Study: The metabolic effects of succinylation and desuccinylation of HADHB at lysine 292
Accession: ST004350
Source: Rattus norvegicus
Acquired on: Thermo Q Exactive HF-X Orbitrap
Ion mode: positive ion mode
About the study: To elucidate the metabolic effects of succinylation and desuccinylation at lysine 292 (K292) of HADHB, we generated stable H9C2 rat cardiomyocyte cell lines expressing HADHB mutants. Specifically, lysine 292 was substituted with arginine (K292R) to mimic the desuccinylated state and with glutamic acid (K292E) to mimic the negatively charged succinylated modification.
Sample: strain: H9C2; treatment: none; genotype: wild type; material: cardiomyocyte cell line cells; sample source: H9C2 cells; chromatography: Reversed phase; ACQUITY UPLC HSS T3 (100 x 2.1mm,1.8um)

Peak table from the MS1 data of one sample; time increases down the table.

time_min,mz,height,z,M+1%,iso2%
5.89,265.0906,7.4e6,-,-,-
5.89,207.0321,4.5e6,-,-,-
5.89,249.0595,3.9e6,-,-,-
5.89,252.0172,3.8e6,-,-,-
5.89,226.0595,3.6e6,-,-,-
5.89,266.0875,3.5e6,-,-,-
5.89,414.3317,3.1e6,-,-,-
5.89,250.0550,2.7e6,-,-,-
5.89,385.1551,2.4e6,-,-,-
5.89,226.0423,2.4e6,-,-,-
5.89,789.6225,2.1e6,-,-,-
5.89,194.1177,2.1e6,-,-,-
5.89,266.0692,1.8e6,-,-,-
5.89,241.0742,1.7e6,-,-,-
5.89,227.0398,1.7e6,-,-,-
5.89,165.1275,9.5e5,-,-,-
5.89,117.0743,8.1e5,-,-,-
5.89,716.5609,7.7e5,-,-,-
5.90,776.5543,1.6e6,-,-,-
5.90,464.2787,1.2e6,-,-,-
5.90,950.9307,1.2e6,-,-,-
5.90,774.5954,1.2e6,-,-,-
5.90,133.0326,1.1e6,-,-,-
5.90,763.5939,1.1e6,-,-,-
5.90,81.0453,8.4e5,-,-,-
5.92,750.5366,5.4e6,-,-,-
5.92,287.0853,3.3e6,-,-,-
5.92,268.9978,1.7e6,-,-,-
5.92,146.9802,8.4e5,-,-,-
5.93,219.1744,5.9e6,-,-,-
5.93,347.2993,4.6e6,-,-,-
5.93,273.0910,2.0e6,-,-,-
5.93,527.3196,1.1e6,-,-,-
5.93,494.3237,8.1e5,-,-,-
5.94,272.1849,5.5e6,-,-,-
5.94,237.1840,4.8e6,-,-,-
5.94,810.5998,4.5e6,-,-,-
5.94,429.1896,3.9e6,-,-,-
5.94,388.2270,3.7e6,-,-,-
5.94,195.1378,3.6e6,-,-,-
